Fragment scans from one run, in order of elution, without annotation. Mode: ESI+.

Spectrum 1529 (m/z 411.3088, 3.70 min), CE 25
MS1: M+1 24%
peak_mz: [411.3102,126.7155,107.8792,101.9210,97.4813,88.1444,83.6109,78.2750]
intensity: [100.0,11.7,13.1,10.8,15.7,11.3,13.0,11.9]

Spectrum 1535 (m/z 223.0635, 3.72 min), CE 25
peak_mz: [223.0637,205.1606,187.1498,179.2176,164.9317,164.9182,95.0861]
intensity: [23.3,27.7,23.0,19.1,100.0,22.2,26.8]

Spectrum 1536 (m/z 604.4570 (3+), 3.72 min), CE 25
peak_mz: [800.7122,705.0646,503.4879,370.9516,176.2290,173.8457,117.0914,97.4857,97.4794,86.6845]
intensity: [45.8,49.4,44.8,48.3,43.4,42.9,75.5,100.0,88.2,42.4]

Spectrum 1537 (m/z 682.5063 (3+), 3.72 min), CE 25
peak_mz: [1750.6138,1504.7505,1359.1271,994.3787,245.2297,146.8919,124.9180,117.0916,115.0757,97.4854,97.4798,82.8188]
intensity: [63.7,70.6,55.8,56.5,61.4,45.1,48.9,100.0,71.2,59.5,78.8,44.2]

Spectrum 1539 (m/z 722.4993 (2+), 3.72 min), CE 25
peak_mz: [1158.5436,652.8818,376.7822,228.2040,227.2005,133.0862,97.4825,89.0605,77.8916]
intensity: [17.4,12.6,13.2,22.0,100.0,20.8,78.2,25.1,12.1]

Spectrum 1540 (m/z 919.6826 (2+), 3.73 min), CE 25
peak_mz: [587.7084,580.5929,580.5105,245.5499,175.1324,130.8436,117.0912,115.0754,108.0862,97.4820,92.7290,87.0441,80.4601,75.9229]
intensity: [26.0,31.9,85.1,21.8,51.4,28.5,100.0,48.8,40.6,29.3,23.7,51.4,26.1,23.6]

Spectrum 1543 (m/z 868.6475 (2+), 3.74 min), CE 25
peak_mz: [563.5563,291.2161,233.1748,184.0732,175.1331,166.1283,157.1222,117.0914,115.0754,108.0863,101.0964,99.0809,97.4836,87.0446]
intensity: [12.0,11.4,28.9,11.5,46.9,15.7,35.2,100.0,58.1,26.2,17.6,21.9,14.5,25.1]

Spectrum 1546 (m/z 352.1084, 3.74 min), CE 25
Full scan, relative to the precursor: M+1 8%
peak_mz: [304.0001,160.0099,102.1282]
intensity: [9.8,10.4,100.0]

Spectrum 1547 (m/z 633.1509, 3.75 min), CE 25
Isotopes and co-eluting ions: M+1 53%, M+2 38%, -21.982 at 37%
peak_mz: [633.1498,247.8179,159.5454,157.4619,103.1970,97.4812,80.6842]
intensity: [100.0,3.7,3.5,4.1,3.7,6.2,3.5]

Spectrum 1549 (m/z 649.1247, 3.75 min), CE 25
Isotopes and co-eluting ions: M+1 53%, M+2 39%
peak_mz: [504.2942,250.1077,169.1568,160.0426,86.9087]
intensity: [58.9,63.6,60.8,100.0,43.6]

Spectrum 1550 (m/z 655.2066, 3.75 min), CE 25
peak_mz: [648.4041,417.1529,260.4487,259.7683,141.4192,97.4835,81.6197]
intensity: [58.0,53.5,47.6,52.9,52.9,100.0,46.5]

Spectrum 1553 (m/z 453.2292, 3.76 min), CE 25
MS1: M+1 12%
peak_mz: [316.8709,232.1750,208.0804,197.7818,102.1282,95.0856]
intensity: [3.7,2.9,2.6,2.4,100.0,4.2]

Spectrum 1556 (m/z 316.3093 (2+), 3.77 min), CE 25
peak_mz: [518.4888,492.4758,266.8932,203.8709,195.0124,168.5358,168.5195,154.7960,148.3382,140.1437,123.1675,97.4857,97.4804,80.5951]
intensity: [22.3,100.0,85.2,15.8,17.8,14.2,14.1,15.4,14.1,44.0,14.6,20.1,35.6,14.8]

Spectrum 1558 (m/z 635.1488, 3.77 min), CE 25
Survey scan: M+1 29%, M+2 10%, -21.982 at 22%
peak_mz: [635.1488,546.2048,218.8048,181.1322,82.9449]
intensity: [100.0,8.6,8.9,7.6,6.8]

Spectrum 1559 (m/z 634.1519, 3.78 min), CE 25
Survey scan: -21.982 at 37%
peak_mz: [634.1516,292.9803,213.9599,195.1845,173.0873]
intensity: [100.0,6.5,7.7,7.1,6.0]

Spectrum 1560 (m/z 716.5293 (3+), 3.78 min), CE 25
peak_mz: [1930.0278,1850.3314,1845.3693,1705.2283,1434.8262,1227.7272,1127.1875,438.1198,233.1729,227.0939,117.0914,115.0759,97.4863,97.4797]
intensity: [37.0,40.1,40.0,36.7,44.6,36.9,39.1,39.6,41.2,37.6,100.0,46.2,69.4,90.3]

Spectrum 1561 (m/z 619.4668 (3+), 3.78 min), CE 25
peak_mz: [166.0773,121.8842,97.4807,94.3095,93.1120]
intensity: [65.0,65.3,100.0,58.5,64.5]

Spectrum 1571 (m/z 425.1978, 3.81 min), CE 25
peak_mz: [288.9213,234.8416,220.9352,141.0608,90.9773,88.1127]
intensity: [46.9,32.2,100.0,31.1,36.6,66.5]

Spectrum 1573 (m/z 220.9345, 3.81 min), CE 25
peak_mz: [199.2330,155.9959,137.7607,97.4843,90.9773]
intensity: [7.9,8.2,6.7,7.6,100.0]

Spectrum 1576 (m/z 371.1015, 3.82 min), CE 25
peak_mz: [355.0699,335.9085,331.1934,329.7456,327.9666,285.0100,178.0086,91.0581,88.8867]
intensity: [53.6,33.2,35.4,31.0,33.6,75.9,27.2,100.0,25.5]

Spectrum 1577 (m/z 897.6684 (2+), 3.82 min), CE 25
peak_mz: [349.2603,291.2173,233.1750,175.1332,159.1375,157.1226,137.1071,117.0914,115.0759,108.0862,101.0967,99.0810,97.4828,87.0449]
intensity: [11.4,10.9,36.5,63.1,9.7,23.3,12.6,100.0,44.6,22.8,18.8,27.5,17.0,34.3]

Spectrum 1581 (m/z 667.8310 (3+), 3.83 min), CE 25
peak_mz: [1930.9999,1137.9993,849.8339,556.1492,379.0120,334.0009,233.1749,175.1332,117.0913,115.0753,109.3095,97.4835,95.0234,81.1438]
intensity: [33.8,32.4,32.3,31.2,39.1,28.8,40.2,29.4,100.0,52.0,29.3,53.8,26.4,29.4]

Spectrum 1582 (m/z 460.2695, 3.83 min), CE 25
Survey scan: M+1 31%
peak_mz: [342.5084,135.0799,119.0857,111.2605,98.4096,97.4846,97.4783]
intensity: [18.4,20.2,100.0,16.2,17.3,45.6,29.2]

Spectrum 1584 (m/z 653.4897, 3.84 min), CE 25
peak_mz: [604.3771,600.4333,580.5659,476.3782,265.8495,238.7557,117.0914]
intensity: [36.6,36.8,100.0,34.6,32.8,33.4,86.6]

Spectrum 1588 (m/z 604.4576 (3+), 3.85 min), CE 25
peak_mz: [1676.8096,1347.7803,641.4365,314.9472,291.2145,259.1991,233.1740,175.1332,164.4986,117.0913,115.0758,108.0865,99.0810,97.4804]
intensity: [24.8,24.7,24.9,21.1,29.5,22.2,24.6,79.9,19.8,100.0,46.2,20.9,33.3,47.1]

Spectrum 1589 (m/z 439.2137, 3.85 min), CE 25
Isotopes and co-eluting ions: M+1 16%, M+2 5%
peak_mz: [283.0131,275.8286,195.8695,135.9730,102.1279,88.1128]
intensity: [49.8,49.7,51.6,49.0,100.0,59.5]

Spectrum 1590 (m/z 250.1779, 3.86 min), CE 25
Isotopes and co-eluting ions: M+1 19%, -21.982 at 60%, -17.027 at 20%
peak_mz: [250.1782,241.9870,187.9672]
intensity: [100.0,16.1,9.2]

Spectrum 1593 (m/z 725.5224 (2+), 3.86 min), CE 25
peak_mz: [856.4829,177.1123,133.0865,117.0913,106.2520,103.7833,97.4853,97.4792,89.0605]
intensity: [27.8,31.3,57.5,27.0,22.0,22.1,44.9,54.0,100.0]

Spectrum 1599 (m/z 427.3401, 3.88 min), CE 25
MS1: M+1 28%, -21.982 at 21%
peak_mz: [427.3404,381.2674,255.9206,141.2897,135.5084,97.4855,97.4798,77.5258]
intensity: [100.0,7.7,3.2,3.6,2.8,3.5,6.4,3.3]

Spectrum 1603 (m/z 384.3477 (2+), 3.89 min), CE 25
peak_mz: [608.3655,538.7905,338.3425,316.8702,277.1456,248.8814,219.1810,213.8306,143.9649,134.5673,109.1016,97.4825,90.1073,86.0813]
intensity: [34.7,31.0,92.5,97.0,36.5,38.7,32.5,32.7,34.3,32.4,47.8,100.0,31.0,32.2]

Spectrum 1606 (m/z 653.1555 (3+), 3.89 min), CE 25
peak_mz: [890.3549,635.5501,602.5090,580.3121,580.2302,476.3607,337.1064,175.1325,167.0561,160.0425,117.0915,94.2210,90.6515,85.9857]
intensity: [29.8,29.8,30.5,41.2,100.0,42.6,66.4,52.0,35.3,64.2,61.0,29.0,28.6,33.7]

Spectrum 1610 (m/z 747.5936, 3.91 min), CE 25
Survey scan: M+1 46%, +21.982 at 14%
peak_mz: [747.5923,407.2955,334.0114,233.2553,184.0736,89.0605,83.0662]
intensity: [100.0,2.7,1.2,1.1,2.8,3.4,5.5]

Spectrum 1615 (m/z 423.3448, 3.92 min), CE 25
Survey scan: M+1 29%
peak_mz: [423.3449,182.2858,136.8178,126.5745,112.6471,107.1658,103.4971,97.4830]
intensity: [100.0,14.1,10.7,11.7,11.2,11.4,11.5,52.2]

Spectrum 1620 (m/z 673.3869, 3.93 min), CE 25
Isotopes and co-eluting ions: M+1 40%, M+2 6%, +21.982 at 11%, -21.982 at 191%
peak_mz: [673.3866,629.3928,595.5057,595.4083,514.3513,494.3284,362.0110,357.0866,339.2885,279.1113,253.1310,142.9855]
intensity: [100.0,6.7,3.1,94.8,47.5,12.4,2.5,3.4,9.6,9.1,13.9,2.3]

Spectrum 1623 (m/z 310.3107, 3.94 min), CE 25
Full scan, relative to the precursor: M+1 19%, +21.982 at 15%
peak_mz: [310.3095,293.2838,250.1787,144.8228,111.1175,97.1014,91.9943,90.9774]
intensity: [100.0,23.7,16.6,16.9,16.5,19.9,15.6,16.9]

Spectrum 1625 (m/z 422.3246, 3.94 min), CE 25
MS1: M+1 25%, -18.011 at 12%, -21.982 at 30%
peak_mz: [422.3242,367.2502,134.8423,105.0839]
intensity: [100.0,11.2,11.1,9.4]

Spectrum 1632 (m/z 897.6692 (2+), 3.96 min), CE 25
peak_mz: [291.2162,233.1753,184.0740,176.1366,175.1328,157.1226,137.1065,117.0913,115.0758,108.0866,101.0966,99.0811,97.4813,87.0450]
intensity: [19.5,39.9,11.2,10.5,68.8,32.4,10.1,100.0,63.7,41.1,28.7,27.9,31.0,36.9]

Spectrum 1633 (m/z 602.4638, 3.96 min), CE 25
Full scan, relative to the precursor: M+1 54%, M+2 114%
peak_mz: [602.4636,313.1547,300.2898,298.6846,180.8985,148.8844,120.8538]
intensity: [100.0,5.7,58.6,4.7,4.4,5.0,4.3]

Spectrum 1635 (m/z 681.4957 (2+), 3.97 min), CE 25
peak_mz: [547.7682,527.3945,456.7580,453.5957,250.5168,245.0203,231.0982,177.1126,133.0861,97.4803,93.8001,89.0604,85.1015]
intensity: [18.6,17.6,20.9,19.0,20.1,17.0,17.6,38.1,65.9,36.8,16.2,100.0,16.9]

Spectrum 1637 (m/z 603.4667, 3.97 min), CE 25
peak_mz: [603.4673,399.2619,301.2935,300.2892,157.1971]
intensity: [100.0,11.1,18.9,25.8,12.3]

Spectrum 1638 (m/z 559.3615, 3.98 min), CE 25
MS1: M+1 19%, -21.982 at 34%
peak_mz: [559.3584,279.1239,257.2671,256.2636,211.9200,127.9717,107.0837]
intensity: [100.0,5.6,61.9,84.1,6.6,5.5,5.6]

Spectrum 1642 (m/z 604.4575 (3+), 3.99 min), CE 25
peak_mz: [1772.0640,1416.8787,1289.5511,604.4628,308.6516,233.1740,175.1336,157.1232,135.1699,117.0912,115.0753,108.0862,97.4832,87.0449]
intensity: [30.8,28.3,29.0,69.5,27.1,45.1,49.3,28.2,28.0,100.0,28.4,40.7,63.0,33.3]

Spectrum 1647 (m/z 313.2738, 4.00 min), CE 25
peak_mz: [313.2732,239.0303,199.9476,186.9124,95.0863]
intensity: [100.0,54.4,54.8,82.5,61.1]

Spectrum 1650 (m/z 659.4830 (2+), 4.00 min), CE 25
peak_mz: [837.7965,580.4866,348.5437,214.4442,191.5668,155.0994,133.0860,110.3555,100.1883,89.0601]
intensity: [19.6,66.8,16.3,19.0,17.7,21.4,76.8,18.5,20.6,100.0]

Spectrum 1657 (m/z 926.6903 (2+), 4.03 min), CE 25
peak_mz: [1352.8042,1038.3279,649.1958,584.9095,233.1750,175.1328,117.0915,115.0759,112.0768,108.0859,101.0968,99.0808,97.4846,87.0447]
intensity: [20.6,17.3,15.8,17.0,36.4,41.7,100.0,40.1,15.6,24.5,26.0,34.5,45.7,44.5]

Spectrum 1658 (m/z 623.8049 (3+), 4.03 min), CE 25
peak_mz: [1815.5945,1553.9022,1210.3835,582.6486,372.5871,233.1748,175.1328,157.1236,135.6226,117.0913,108.0861,99.0812,97.4833,82.6396]
intensity: [52.5,46.7,53.0,46.3,44.8,49.5,88.3,45.2,42.1,70.3,48.2,46.1,100.0,46.0]

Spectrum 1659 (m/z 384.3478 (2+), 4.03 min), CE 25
peak_mz: [338.3402,316.8706,266.8940,224.7348,97.4814,88.1128,87.2294,84.2744]
intensity: [61.8,100.0,46.2,32.2,72.2,28.5,31.1,29.1]

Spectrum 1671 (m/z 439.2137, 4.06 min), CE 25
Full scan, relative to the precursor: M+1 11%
peak_mz: [102.1281,88.1128]
intensity: [100.0,43.0]

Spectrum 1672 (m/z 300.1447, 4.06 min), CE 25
peak_mz: [300.1443,282.2323,162.1355,82.0063]
intensity: [100.0,5.8,6.4,5.4]

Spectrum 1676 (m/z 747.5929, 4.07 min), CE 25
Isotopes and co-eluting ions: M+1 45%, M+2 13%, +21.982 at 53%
peak_mz: [747.5923,697.3450,566.6169,481.3319,407.2963,103.0143,85.1026,83.0661]
intensity: [100.0,0.9,0.7,2.2,2.8,0.7,0.9,5.8]

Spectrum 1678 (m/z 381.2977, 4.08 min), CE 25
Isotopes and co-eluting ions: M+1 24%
peak_mz: [381.2975,209.1531,118.1292,97.4824,95.4278]
intensity: [100.0,10.3,12.6,32.4,9.7]

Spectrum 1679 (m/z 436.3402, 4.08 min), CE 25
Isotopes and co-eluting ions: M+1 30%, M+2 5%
peak_mz: [378.5705,288.5945,259.3835,161.8835,144.8019,97.4838,97.4781]
intensity: [22.7,26.2,24.0,22.5,26.2,100.0,33.0]

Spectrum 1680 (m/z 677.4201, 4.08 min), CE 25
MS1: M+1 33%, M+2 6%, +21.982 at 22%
peak_mz: [500.3710,371.2444,335.1057,314.3818,220.0432,217.0644,160.0433,116.0432,106.8507,83.0868]
intensity: [44.3,16.3,72.6,16.5,23.8,100.0,78.0,13.6,13.4,14.4]

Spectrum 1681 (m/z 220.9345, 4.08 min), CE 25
peak_mz: [203.1808,203.1432,179.8266,124.0588,109.1012,90.9773]
intensity: [6.1,4.2,4.3,4.0,4.1,100.0]

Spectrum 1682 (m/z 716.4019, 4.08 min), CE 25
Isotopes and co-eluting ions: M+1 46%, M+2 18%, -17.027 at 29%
peak_mz: [563.7507,482.2621,231.1924,119.0859,82.9598]
intensity: [12.3,11.9,12.2,100.0,9.8]

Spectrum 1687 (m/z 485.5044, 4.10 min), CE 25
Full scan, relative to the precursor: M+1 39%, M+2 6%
peak_mz: [485.5054,256.2635,212.2380]
intensity: [13.4,100.0,2.4]

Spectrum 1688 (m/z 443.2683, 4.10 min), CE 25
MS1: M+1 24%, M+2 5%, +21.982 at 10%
peak_mz: [443.2694,397.2624,364.2523,359.2470,341.2361,323.2245,314.0163,291.8203,261.9149,94.9780]
intensity: [11.3,15.0,13.1,17.3,100.0,26.1,3.6,3.6,3.4,3.7]

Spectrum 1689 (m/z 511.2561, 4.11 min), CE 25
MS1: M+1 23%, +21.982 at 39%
peak_mz: [465.2503,410.8558,391.2139,374.0985,198.9893,79.9370,78.0998,77.9882]
intensity: [100.0,28.0,34.5,26.9,32.9,24.7,21.2,24.0]

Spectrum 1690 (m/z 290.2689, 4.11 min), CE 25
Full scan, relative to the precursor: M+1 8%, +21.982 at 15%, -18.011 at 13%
peak_mz: [290.2683,242.2478,90.9771]
intensity: [100.0,18.3,5.6]

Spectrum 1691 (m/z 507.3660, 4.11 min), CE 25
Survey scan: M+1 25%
peak_mz: [507.3677,405.3540,195.0991,138.9115,88.9469]
intensity: [100.0,6.6,7.0,5.3,5.3]

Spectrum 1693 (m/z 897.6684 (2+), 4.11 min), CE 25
peak_mz: [750.5591,233.1746,175.1324,172.7799,117.0910,115.0753,97.4820,87.0447,82.5522]
intensity: [37.0,35.8,35.4,29.4,66.5,40.5,100.0,52.9,22.2]

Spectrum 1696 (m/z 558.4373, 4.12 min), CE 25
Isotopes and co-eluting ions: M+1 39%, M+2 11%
peak_mz: [558.4374,256.2636]
intensity: [100.0,56.4]

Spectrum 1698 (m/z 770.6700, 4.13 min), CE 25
peak_mz: [586.6941,464.3237,463.3220,430.2854,429.2730,341.3059,330.2465,329.2415,290.9269,265.8536,244.7366,184.0737,159.8036]
intensity: [18.1,82.0,51.9,22.7,27.3,24.1,72.4,100.0,17.6,17.2,17.8,37.1,15.6]

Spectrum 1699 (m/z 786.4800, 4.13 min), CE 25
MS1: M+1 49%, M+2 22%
peak_mz: [184.0734,119.0860,88.1127]
intensity: [2.5,2.2,100.0]

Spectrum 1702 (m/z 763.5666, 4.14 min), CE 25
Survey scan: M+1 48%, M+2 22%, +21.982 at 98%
peak_mz: [763.5757,633.4983,422.5621,164.0135,124.3555,101.5874,97.4885,97.4825]
intensity: [94.4,26.7,19.4,17.9,16.9,17.6,17.8,100.0]

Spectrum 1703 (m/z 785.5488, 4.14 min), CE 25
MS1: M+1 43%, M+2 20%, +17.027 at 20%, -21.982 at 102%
peak_mz: [785.5495,463.5459,274.1066,249.9053,184.0735,134.0041,120.9025,88.1130]
intensity: [100.0,3.1,2.7,3.1,2.9,3.2,3.0,2.8]

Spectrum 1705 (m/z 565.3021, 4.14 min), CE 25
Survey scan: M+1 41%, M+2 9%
peak_mz: [303.1811,271.2922,129.0547,111.0443]
intensity: [54.4,37.7,100.0,43.8]

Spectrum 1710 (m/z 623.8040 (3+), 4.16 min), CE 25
peak_mz: [1745.5580,817.7582,647.5192,520.0008,233.1731,175.1332,157.1225,117.0916,115.0755,108.0862,101.0963,99.0805,97.4820,87.0445]
intensity: [18.1,17.7,19.7,19.7,27.6,71.2,40.6,100.0,49.2,38.8,23.0,21.5,67.4,35.9]

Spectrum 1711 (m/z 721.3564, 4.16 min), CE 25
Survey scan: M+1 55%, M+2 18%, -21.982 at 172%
peak_mz: [721.3559,691.5927,155.1245,117.0914,98.9871]
intensity: [100.0,2.0,1.6,3.2,1.8]

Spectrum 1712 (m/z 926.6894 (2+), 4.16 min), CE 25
peak_mz: [881.8382,291.2171,233.1743,175.1329,159.1379,157.1224,117.0914,115.0760,108.0860,101.0965,99.0808,97.4803,97.0653,87.0447]
intensity: [8.0,10.1,45.1,75.0,13.8,34.4,100.0,38.8,30.2,19.3,35.7,28.5,8.1,34.0]

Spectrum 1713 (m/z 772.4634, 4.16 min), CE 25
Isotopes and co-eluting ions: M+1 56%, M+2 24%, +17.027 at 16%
peak_mz: [743.2695,439.6589,370.2288,340.4190,184.0732,175.8239,119.0858]
intensity: [25.3,20.5,17.6,14.7,47.5,15.1,100.0]

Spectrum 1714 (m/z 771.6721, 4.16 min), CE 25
peak_mz: [700.8915,545.1203,507.2372,363.3687,305.9069,190.0789,184.0740]
intensity: [100.0,97.2,99.8,92.8,93.4,87.5,99.6]

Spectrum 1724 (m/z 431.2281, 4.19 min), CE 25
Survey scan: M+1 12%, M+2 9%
peak_mz: [303.1779,129.0552,111.0444,90.9765]
intensity: [65.6,100.0,78.5,55.6]

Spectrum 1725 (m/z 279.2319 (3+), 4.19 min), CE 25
peak_mz: [443.0988,279.2315,261.2215,243.2103,159.1169,149.0235,121.1015,109.1017,97.4852,97.4784,95.0860,90.9772,81.0705,80.9486]
intensity: [8.5,60.0,7.9,9.1,7.9,17.0,7.5,9.7,22.0,11.7,12.8,9.8,15.2,100.0]

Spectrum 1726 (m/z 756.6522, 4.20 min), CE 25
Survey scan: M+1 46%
peak_mz: [626.4802,548.2219,113.2519,108.9820,97.4852,97.4788,96.2241]
intensity: [46.3,47.9,47.9,43.4,100.0,96.6,41.5]

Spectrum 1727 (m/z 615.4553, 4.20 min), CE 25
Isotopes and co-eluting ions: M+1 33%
peak_mz: [580.5564,580.4786,580.3998,483.7270,405.1149,319.7610,133.0861,110.1123,109.1099,89.0603,87.0447]
intensity: [34.7,54.7,38.2,29.9,27.2,28.4,94.4,28.3,25.9,100.0,30.3]

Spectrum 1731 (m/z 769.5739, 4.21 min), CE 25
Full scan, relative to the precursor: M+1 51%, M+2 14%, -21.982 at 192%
peak_mz: [769.5743,726.6434,503.3173,463.3206,429.2789,329.2437,150.8653,117.0915,83.9921]
intensity: [100.0,0.7,1.5,3.9,1.3,5.4,0.6,0.7,0.6]

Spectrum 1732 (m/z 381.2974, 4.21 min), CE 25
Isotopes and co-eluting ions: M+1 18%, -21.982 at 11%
peak_mz: [381.2980,97.4856,97.4798,96.7247]
intensity: [100.0,10.3,11.7,5.2]

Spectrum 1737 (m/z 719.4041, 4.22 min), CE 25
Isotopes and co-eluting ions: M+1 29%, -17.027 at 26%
peak_mz: [610.4518,283.7581,185.8567,154.0100,126.1559,120.0892,119.0859]
intensity: [6.3,6.5,5.8,6.3,5.7,28.5,100.0]

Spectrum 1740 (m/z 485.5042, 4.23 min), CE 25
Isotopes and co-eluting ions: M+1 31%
peak_mz: [485.5044,284.2954,256.2635,228.2322]
intensity: [15.4,4.3,100.0,5.1]

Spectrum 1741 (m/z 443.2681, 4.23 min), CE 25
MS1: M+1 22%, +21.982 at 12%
peak_mz: [443.2703,397.2609,359.2463,341.2363,323.2260,306.8423,114.0183,76.0740]
intensity: [18.1,12.7,21.0,100.0,22.7,10.8,12.2,11.8]

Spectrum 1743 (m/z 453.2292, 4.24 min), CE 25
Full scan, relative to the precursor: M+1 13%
peak_mz: [316.8690,119.1421,102.1283,81.9803,79.9451]
intensity: [8.6,6.7,100.0,6.1,5.7]

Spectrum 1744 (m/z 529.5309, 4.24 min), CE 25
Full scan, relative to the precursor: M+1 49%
peak_mz: [331.8791,284.2951,256.2632,184.0742,123.8978,104.1075]
intensity: [6.7,97.0,100.0,13.6,5.9,10.5]

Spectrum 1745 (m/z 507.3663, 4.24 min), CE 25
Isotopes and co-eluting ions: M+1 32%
peak_mz: [507.3686,390.9138,126.0790]
intensity: [100.0,8.2,8.0]

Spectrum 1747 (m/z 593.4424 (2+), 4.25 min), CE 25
peak_mz: [310.6186,286.8008,275.7644,198.9583,177.1125,164.8470,136.1331,133.0861,119.5562,97.4820,91.7190,89.0604,82.4460,78.9357]
intensity: [27.3,25.4,31.1,26.4,57.4,28.7,25.1,33.4,32.4,71.8,24.7,100.0,26.0,27.1]

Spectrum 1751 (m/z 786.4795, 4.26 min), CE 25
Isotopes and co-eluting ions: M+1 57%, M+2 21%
peak_mz: [119.0860,88.1127]
intensity: [2.1,100.0]

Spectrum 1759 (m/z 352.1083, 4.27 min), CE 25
peak_mz: [139.4460,102.1282,97.4822,81.0618]
intensity: [5.5,100.0,15.7,6.8]

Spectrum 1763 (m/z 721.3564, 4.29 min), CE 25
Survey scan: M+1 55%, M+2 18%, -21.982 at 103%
peak_mz: [721.3563,545.6479,418.0688,175.1341,122.9942,117.0914,115.0761]
intensity: [100.0,0.8,0.9,1.0,0.8,1.8,1.5]

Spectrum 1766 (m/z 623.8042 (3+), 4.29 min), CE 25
peak_mz: [829.8513,617.0677,313.4522,233.1748,206.8403,175.1330,157.1224,155.0093,117.0917,115.0756,108.0857,101.0966,99.0806,97.4826]
intensity: [20.9,18.8,18.2,44.6,17.8,67.0,23.1,17.7,70.0,46.9,22.2,20.9,20.4,100.0]

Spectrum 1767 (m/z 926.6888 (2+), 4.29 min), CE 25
peak_mz: [349.2560,291.2171,233.1743,175.1329,166.1278,157.1226,137.1073,117.0913,115.0759,108.0862,101.0969,99.0810,97.4845,87.0448]
intensity: [10.5,14.8,40.1,62.4,9.6,26.0,11.2,100.0,47.6,27.7,14.0,24.3,9.7,31.7]

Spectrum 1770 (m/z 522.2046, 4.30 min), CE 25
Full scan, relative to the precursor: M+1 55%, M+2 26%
peak_mz: [449.7798,429.0883,359.0295,244.2277,196.7726,188.0098]
intensity: [29.6,46.3,100.0,86.1,38.1,31.0]

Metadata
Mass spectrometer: Thermo Q Exactive Orbitrap
Run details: method: positive ion mode; run type: pooled QC; sample source: Renal cancer cells (RCC4) Factor Value[Ion; material: Renal cancer cells (RCC4); chromatography: Reversed phase; ACQUITY UPLC CSH C18 (150 x 2.1mm,1.7um)
Title: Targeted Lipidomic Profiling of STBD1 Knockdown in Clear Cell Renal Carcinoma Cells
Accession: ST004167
